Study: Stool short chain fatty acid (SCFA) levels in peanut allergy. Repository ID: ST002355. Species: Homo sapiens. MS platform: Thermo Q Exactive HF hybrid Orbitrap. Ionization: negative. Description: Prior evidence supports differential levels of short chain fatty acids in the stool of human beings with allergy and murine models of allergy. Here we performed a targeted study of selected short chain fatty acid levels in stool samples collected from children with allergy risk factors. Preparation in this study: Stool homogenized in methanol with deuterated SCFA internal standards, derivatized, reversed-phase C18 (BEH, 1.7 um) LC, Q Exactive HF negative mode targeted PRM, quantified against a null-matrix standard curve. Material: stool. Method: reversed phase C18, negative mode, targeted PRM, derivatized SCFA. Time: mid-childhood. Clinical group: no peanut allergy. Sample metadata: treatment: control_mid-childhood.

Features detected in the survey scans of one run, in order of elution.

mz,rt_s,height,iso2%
214.9697,338,6.6e3,-
268.0936,338,2.4e4,-
271.0643,338,2.3e4,-
346.1153,338,2.1e4,-
384.8746,338,9.4e3,-
165.8933,338,7.9e3,-
239.0920,338,7.7e3,-
258.8917,338,6.5e3,-
187.9105,338,7.6e3,-
299.8505,338,7.4e3,-
168.9477,338,7.1e3,-
333.8771,338,7.1e3,-
219.8448,339,8.1e3,-
390.8917,339,6.9e3,-
229.1076,339,1.3e4,-
355.8571,339,8.8e3,-
216.8886,339,7.6e3,-
301.9053,339,7.2e3,-
216.9365,340,2.9e4,-
174.9136,340,1.8e4,-
352.8729,340,7.8e3,-
430.9279,340,7.7e3,-
222.9188,340,7.6e3,-
184.8888,340,8.3e3,-
373.9048,340,7.2e3,-
217.0711,340,7.1e3,-
243.1232,340,6.7e3,-
398.8862,340,6.5e3,-
174.0010,340,8.4e3,-
151.0389,340,8.0e3,-
462.8786,340,7.8e3,-
333.9148,340,7.4e3,-
179.0340,340,6.6e3,-
270.1254,341,2.3e4,-
390.9012,341,1.2e4,-
239.9346,341,8.8e3,-
163.9403,341,8.1e3,-
172.0686,341,7.1e3,-
195.8101,341,7.1e3,-
306.8679,341,6.6e3,-
284.9155,341,9.8e3,-
390.8742,341,8.2e3,-
194.0070,341,7.9e3,-
356.9405,341,7.1e3,-
261.8506,341,8.8e3,-
165.9295,341,8.2e3,-
384.8842,342,1.9e4,-
180.9289,342,1.3e4,-
271.1186,342,9.9e3,-
432.8649,342,8.8e3,-
464.8687,342,8.6e3,-
250.9153,342,8.3e3,-
401.1706,342,8.3e3,-
312.0719,342,1.2e4,-
183.9135,342,1.0e4,-
366.8745,342,9.2e3,-
166.0134,342,8.8e3,-
174.9330,342,7.1e3,-
477.9730,342,2.1e4,-
259.0133,342,1.8e4,-
273.1340,342,1.5e4,-
168.9192,342,1.3e4,-
245.1026,342,1.3e4,-
469.9127,342,8.6e3,-
337.8888,342,8.5e3,-
178.8144,342,1.9e4,-
160.8916,342,1.3e4,-
312.8848,342,1.1e4,-
237.9556,342,1.0e4,-
433.1326,343,2.8e4,-
273.0978,343,1.4e4,-
368.9188,343,1.2e4,-
410.9887,343,2.4e4,-
218.9337,343,1.5e4,-
297.9615,343,1.4e4,-
333.0507,343,1.6e4,-
277.0019,343,1.6e4,-
296.0559,343,1.6e4,-
230.8994,343,2.9e4,-
402.8983,343,2.7e4,-
282.9360,343,2.2e4,-
159.9808,343,1.3e4,-
196.3427,343,1.2e4,-
450.0708,343,1.2e4,-
197.8113,343,1.2e4,-
448.0704,343,1.1e4,-
390.8918,343,8.9e3,-
372.9958,344,2.6e4,-
294.9845,344,2.3e4,-
399.9567,344,2.2e4,-
153.0627,344,1.8e4,-
224.4223,344,1.5e4,-
227.0531,344,1.4e4,-
262.0754,344,1.3e4,-
462.8785,344,1.1e4,-
227.9662,344,2.0e4,-
396.1622,344,1.9e4,-
185.0058,344,1.5e4,-
288.9721,344,1.3e4,-
452.8716,344,1.2e4,-
343.8932,344,1.2e4,-
250.1444,344,1.1e4,-
156.0655,344,1.0e4,-
244.0843,344,2.8e4,-
294.9740,344,2.2e4,-
430.1138,344,2.1e4,-
333.9664,344,2.0e4,-
174.9138,344,2.0e4,-
278.9998,344,1.8e4,-
150.9457,344,1.8e4,-
463.8956,344,1.7e4,-
390.9011,344,1.6e4,-
317.8919,344,1.6e4,-
261.0684,344,1.5e4,-
236.1034,344,1.5e4,-
231.0303,344,1.4e4,-
176.8164,344,1.4e4,-
273.0918,344,1.3e4,-
407.9903,344,1.3e4,-
333.9146,344,1.2e4,-
313.1231,344,1.2e4,-
385.9388,344,1.1e4,-
186.9113,344,1.1e4,-
168.9471,344,1.1e4,-
447.0519,344,1.0e4,-
215.0918,345,2.0e4,-
295.9819,345,1.6e4,-
320.9186,345,1.5e4,-
337.8887,345,1.4e4,-
296.9717,345,1.3e4,-
297.0004,345,1.2e4,-
356.9237,345,1.2e4,-
236.0463,345,2.5e4,-
217.1074,345,1.5e4,-
238.9280,345,1.4e4,-
393.9694,345,1.2e4,-
233.1148,345,2.6e4,-
316.8870,345,2.2e4,-
432.1390,345,1.9e4,-
328.9506,345,1.8e4,-
181.0800,345,1.4e4,-
285.0919,345,1.4e4,-
366.9304,345,1.4e4,-
186.9384,345,1.3e4,-
150.0185,345,1.3e4,-
197.8117,345,1.0e4,-
159.9641,345,9.9e3,-
356.9406,345,8.5e3,-
199.8988,345,2.4e4,-
246.9648,345,2.4e4,-
288.9362,345,2.1e4,-
202.9600,345,1.7e4,-
286.9695,345,1.4e4,-
166.9422,345,9.7e3,-
420.9067,345,9.5e3,-
169.0496,346,1.6e4,-
174.0010,346,1.5e4,-
164.0455,346,1.4e4,-
324.1199,346,1.2e4,-
176.8998,346,1.0e4,-
350.9234,346,1.2e4,-
345.9014,346,1.1e4,-
159.9808,346,1.1e4,-
288.9143,346,1.0e4,-
369.9769,346,9.2e3,-
322.0623,346,2.1e4,-
358.8606,346,1.7e4,-
162.9114,346,1.5e4,-
391.8965,346,1.5e4,-
155.8730,346,1.5e4,-
325.8618,346,1.3e4,-
221.9022,346,1.2e4,-
179.0643,346,8.4e3,-
318.9216,346,2.1e4,-
425.0981,346,1.8e4,-
292.0243,346,1.6e4,-
232.9903,346,1.5e4,-
363.8693,346,1.5e4,-
200.1644,346,1.3e4,-
218.9337,346,1.2e4,-
366.9882,346,1.2e4,-
185.0422,346,1.0e4,-
454.2570,347,1.8e4,-
384.8746,347,1.1e4,-
246.9231,347,1.0e4,-
267.9241,347,7.8e3,-
165.9295,347,7.5e3,-
210.9364,347,1.7e4,-
265.0303,347,1.4e4,-
209.9346,347,1.3e4,-
312.8847,347,1.2e4,-
176.0455,347,1.0e4,-
268.9204,347,9.6e3,-
301.0748,347,8.9e3,-
239.9346,347,8.2e3,-
292.9453,347,1.9e4,-
225.9151,347,1.3e4,-
154.9894,347,1.2e4,-
295.0253,347,1.2e4,-
203.3270,347,9.6e3,-
209.9183,347,7.9e3,-
174.9961,348,2.0e4,-
216.9279,348,1.7e4,-
447.1760,348,1.5e4,-
377.8667,348,1.4e4,-
180.9294,348,1.4e4,-
181.0156,348,1.3e4,-
200.1657,348,1.2e4,-
159.8927,348,1.2e4,-
265.9274,348,1.0e4,-
237.8971,348,9.8e3,-
154.0134,348,9.5e3,-
326.8792,348,9.2e3,-
243.0106,348,8.0e3,-
314.9237,348,7.1e3,-
284.8859,348,1.5e4,-
464.1659,348,1.1e4,-
213.0760,348,7.0e3,-
469.9126,348,1.1e4,-
369.9053,348,9.3e3,-
368.9189,348,8.9e3,-
196.8938,348,8.9e3,-
369.8607,348,8.8e3,-
266.9942,348,8.7e3,-
424.9113,348,7.8e3,-
201.0760,349,1.3e4,-
210.9492,349,1.1e4,-
387.8759,349,8.5e3,-
231.8627,349,7.7e3,-
187.9105,349,7.4e3,-
323.9001,349,7.2e3,-
437.1472,349,1.3e4,-
269.0487,349,8.3e3,-
274.9599,349,7.8e3,-
294.8847,349,1.7e4,-
277.0938,349,1.7e4,-
364.8775,349,1.5e4,-
392.8696,349,1.2e4,-
343.8932,349,1.1e4,-
437.8482,349,9.7e3,-
238.8705,349,9.7e3,-
312.8753,349,7.9e3,-
403.8781,349,1.0e4,-
411.8545,349,9.6e3,-
383.8511,349,8.9e3,-
176.8996,349,8.9e3,-
307.8556,349,8.8e3,-
295.8814,349,8.7e3,-
384.8622,349,7.7e3,-
158.8918,349,7.6e3,-
226.8990,349,7.2e3,-
197.9222,349,7.1e3,-
373.9047,349,7.0e3,-
195.8100,349,6.8e3,-
460.8564,349,6.6e3,-
259.0133,350,9.2e3,-
208.0356,350,1.2e4,-
186.9113,350,7.7e3,-
464.8687,350,7.1e3,-
187.0134,350,1.0e4,-
426.8479,350,9.0e3,-
239.8961,350,8.5e3,-
251.0499,350,8.2e3,-
333.8771,350,6.7e3,-
209.9182,351,8.3e3,-
241.1077,351,7.6e3,-
204.9659,351,6.9e3,-
288.9144,351,9.9e3,-
212.8862,351,9.0e3,-
318.0340,351,7.0e3,-
320.9033,351,1.3e4,-
291.8743,351,8.6e3,-
301.0749,351,8.5e3,-
280.9380,351,6.4e3,-
301.9179,351,1.5e4,-
251.9015,351,8.4e3,-
208.9162,351,7.3e3,-
305.0637,352,2.9e4,-
345.0684,352,8.1e3,-
197.9223,352,6.8e3,-
174.9141,352,1.9e4,-
327.9736,352,1.1e4,-
152.8825,352,7.7e3,-
181.0163,352,7.1e3,-
317.9217,352,6.9e3,-
350.9234,352,6.9e3,-
295.8814,353,8.0e3,-
261.8506,353,7.7e3,-
265.9102,353,7.3e3,-
166.0135,353,7.2e3,-
345.8639,353,6.4e3,-
234.1575,353,7.4e3,-
352.9117,354,7.2e3,-
186.1127,354,6.9e3,-
267.8477,354,1.7e4,-
180.9291,354,1.1e4,-
235.8618,354,8.4e3,-
282.9494,354,8.1e3,-
216.9088,354,8.1e3,-
273.9231,354,7.9e3,-
287.9055,354,7.7e3,-
209.0117,354,7.6e3,-
194.9362,354,6.7e3,-
192.9702,354,6.5e3,-
366.9302,354,7.9e3,-
187.8879,354,7.0e3,-
239.8961,354,6.7e3,-
199.0016,354,7.8e3,-
401.1312,355,1.1e4,-
294.0730,355,9.3e3,-
213.0761,355,7.0e3,-
259.9090,355,8.6e3,-
172.8669,355,8.5e3,-
228.0411,355,8.0e3,-
257.8188,355,1.8e4,-
170.8698,355,1.1e4,-
168.8352,355,9.2e3,-
162.9072,355,6.8e3,-
226.9000,355,6.6e3,-
195.8101,355,6.5e3,-
164.8350,355,6.4e3,-
197.8071,355,9.7e3,-
208.9162,355,8.1e3,-
203.8436,355,7.4e3,-
255.8217,356,2.0e4,-
187.8727,356,1.6e4,-
229.8737,356,1.4e4,-
384.8933,356,8.5e3,-
488.8282,356,7.0e3,-
241.1076,356,6.9e3,-
314.8735,356,6.8e3,-
261.0354,356,6.6e3,-
267.9234,356,8.9e3,-
319.8889,356,8.3e3,-
168.9475,356,8.0e3,-
222.9188,356,7.7e3,-
151.0389,356,7.6e3,-
185.9152,356,6.4e3,-
174.9972,356,1.2e4,-
259.8159,356,9.0e3,-
172.8293,356,6.5e3,-
245.8926,356,6.4e3,-
329.1062,356,6.4e3,-
189.1315,356,1.1e4,-
389.8913,356,1.0e4,-
373.9048,356,7.5e3,-
350.9234,356,7.3e3,-
312.8753,356,6.8e3,-
345.8639,357,9.2e3,-
239.9346,357,8.9e3,-
416.2414,357,1.3e4,-
291.0734,357,8.9e3,-
200.9969,358,1.9e4,-
341.0888,358,1.8e4,-
354.0689,358,9.6e3,-
296.0521,358,8.4e3,-
333.9149,358,7.8e3,-
377.8571,358,7.7e3,-
306.8584,358,6.9e3,-
337.0789,358,6.8e3,-
236.9359,358,6.7e3,-
426.8480,358,7.6e3,-
168.9476,358,7.4e3,-
195.0629,358,7.4e3,-
219.8448,358,6.9e3,-
284.9158,358,6.9e3,-
352.9119,359,6.6e3,-
430.9280,359,7.6e3,-
250.9152,359,6.7e3,-
321.9421,359,6.6e3,-
157.0859,359,6.4e3,-
168.9475,360,8.1e3,-
251.9015,360,6.6e3,-
329.1062,360,6.5e3,-
283.0643,360,2.1e4,-
174.9963,360,1.8e4,-
189.0759,360,9.6e3,-
356.9405,360,6.8e3,-
213.0374,360,6.4e3,-
181.0156,360,1.2e4,-
156.0655,360,8.6e3,-
242.8745,360,7.5e3,-
393.8934,360,6.6e3,-
203.8436,361,6.9e3,-
417.9248,361,6.5e3,-
204.9659,361,6.4e3,-
265.9102,361,8.4e3,-
282.9495,361,6.9e3,-
306.8772,361,6.7e3,-
322.8928,361,6.4e3,-
299.1133,361,8.5e3,-
162.8380,361,1.7e4,-
313.8802,361,7.5e3,-
213.0762,361,6.6e3,-
259.0133,362,8.2e3,-
390.8742,362,7.8e3,-
191.9308,362,7.2e3,-
173.0446,362,6.8e3,-
200.1284,362,1.1e4,-
201.1124,362,8.1e3,-
